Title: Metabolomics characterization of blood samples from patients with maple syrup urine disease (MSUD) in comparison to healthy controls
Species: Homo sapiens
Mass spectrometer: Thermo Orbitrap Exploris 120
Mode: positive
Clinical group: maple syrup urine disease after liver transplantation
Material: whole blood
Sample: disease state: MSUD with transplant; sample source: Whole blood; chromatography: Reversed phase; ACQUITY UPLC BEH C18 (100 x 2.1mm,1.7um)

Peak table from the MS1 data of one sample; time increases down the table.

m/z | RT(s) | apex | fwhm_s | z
140.9618 | 219 | 3.9e5 | 2 | -
108.0231 | 219 | 3.5e5 | 3 | -
329.2700 | 219 | 2.3e5 | 4 | -
130.0349 | 219 | 2.2e5 | 1 | -
103.0321 | 219 | 2.1e5 | 2 | -
119.5139 | 219 | 2.1e5 | 2 | -
131.0218 | 219 | 2.0e5 | 2 | -
83.5171 | 219 | 1.6e5 | 2 | -
370.3549 | 219 | 1.3e5 | 4 | -
89.0084 | 220 | 1.1e6 | 3 | -
195.9934 | 220 | 1.1e6 | 4 | -
104.0305 | 220 | 7.4e5 | 3 | -
952.7450 | 220 | 6.0e5 | 2 | -
153.9934 | 220 | 4.5e5 | 3 | -
266.9381 | 220 | 2.3e5 | 4 | -
172.9774 | 220 | 1.9e5 | 5 | -
79.0178 | 220 | 6.1e5 | 2 | -
92.5224 | 220 | 3.0e5 | 2 | -
857.8718 | 220 | 2.3e5 | 5 | -
190.9790 | 220 | 2.1e5 | 4 | -
93.5041 | 220 | 2.0e5 | 2 | -
171.9848 | 220 | 1.8e5 | 2 | -
904.9287 | 220 | 3.7e5 | 3 | -
165.9829 | 220 | 2.3e5 | 6 | -
192.9762 | 220 | 1.3e5 | 2 | -
116.5244 | 220 | 7.4e5 | 6 | -
115.0157 | 220 | 1.7e5 | 3 | -
307.0832 | 221 | 2.8e5 | 5 | -
91.0084 | 221 | 1.6e5 | 1 | -
168.9986 | 221 | 1.3e5 | 5 | -
167.9985 | 221 | 1.0e6 | 6 | -
126.9721 | 221 | 6.8e5 | 6 | -
177.0870 | 221 | 1.7e5 | 4 | -
140.9513 | 221 | 1.6e5 | 4 | -
116.0152 | 221 | 1.5e5 | 3 | -
125.5296 | 221 | 3.3e5 | 5 | -
149.9880 | 221 | 2.7e5 | 5 | -
105.0164 | 221 | 2.4e5 | 6 | -
905.0818 | 221 | 2.3e5 | 4 | -
840.5053 | 221 | 2.0e5 | 1 | -
840.2194 | 221 | 1.8e5 | 3 | -
349.0543 | 222 | 1.8e5 | 17 | -
137.0375 | 222 | 1.5e5 | 3 | -
780.2480 | 222 | 1.3e5 | 1 | -
517.3308 | 222 | 1.2e5 | 3 | -
840.3632 | 222 | 2.2e5 | 2 | -
482.2937 | 222 | 1.5e5 | 4 | -
173.0301 | 223 | 2.8e5 | 15 | -
904.6206 | 223 | 2.3e5 | 1 | -
464.2829 | 223 | 1.7e5 | 4 | -
840.5770 | 223 | 1.5e5 | 2 | -
138.4801 | 223 | 2.2e5 | 8 | -
905.0056 | 223 | 2.6e5 | 3 | -
933.1177 | 223 | 1.4e5 | 4 | -
199.0294 | 223 | 1.5e5 | 13 | -
714.3103 | 223 | 1.2e5 | 2 | -
714.3924 | 224 | 2.2e5 | 3 | -
90.0085 | 224 | 1.5e5 | 2 | -
432.3109 | 224 | 1.2e5 | 6 | -
175.0124 | 224 | 3.5e5 | 9 | -
132.0037 | 224 | 1.2e5 | 10 | -
176.0134 | 224 | 1.8e5 | 21 | -
500.3043 | 224 | 1.5e5 | 8 | -
158.0029 | 225 | 6.9e5 | 18 | -
840.1470 | 225 | 1.7e5 | 2 | -
840.4350 | 225 | 1.6e5 | 6 | -
933.0000 | 225 | 2.0e5 | 1 | -
172.9563 | 225 | 2.2e5 | 6 | -
90.0084 | 225 | 1.5e5 | 3 | -
857.9718 | 226 | 1.8e5 | 10 | -
349.0176 | 226 | 1.7e5 | 29 | -
932.8245 | 226 | 1.5e5 | 6 | -
714.4763 | 226 | 6.3e5 | 8 | -
857.1701 | 226 | 4.6e5 | 13 | -
99.0139 | 226 | 2.9e5 | 3 | -
342.0150 | 226 | 2.5e5 | 6 | -
858.0721 | 226 | 1.2e5 | 9 | -
953.1907 | 227 | 1.3e5 | 8 | -
201.9757 | 227 | 1.6e5 | 2 | -
184.0032 | 227 | 1.4e5 | 2 | -
779.1544 | 227 | 1.4e5 | 2 | -
769.2429 | 227 | 1.3e5 | 2 | -
952.5221 | 227 | 6.6e5 | 12 | -
660.0563 | 227 | 3.4e5 | 6 | -
176.0102 | 227 | 1.3e5 | 8 | -
83.0605 | 227 | 2.3e5 | 21 | -
157.9885 | 228 | 4.7e5 | 15 | -
715.1447 | 228 | 2.3e5 | 4 | -
779.2459 | 228 | 3.5e5 | 10 | -
779.4282 | 228 | 1.0e6 | 10 | -
659.9026 | 228 | 5.0e5 | 7 | -
779.9749 | 228 | 4.2e5 | 6 | -
779.6104 | 229 | 1.2e6 | 13 | -
857.4708 | 229 | 8.7e5 | 12 | -
322.4892 | 229 | 1.5e5 | 12 | -
100.0114 | 229 | 1.5e6 | 17 | -
779.5194 | 229 | 1.1e6 | 15 | -
952.6338 | 229 | 6.4e5 | 9 | -
659.5939 | 229 | 3.2e5 | 7 | -
952.1882 | 229 | 1.7e5 | 7 | -
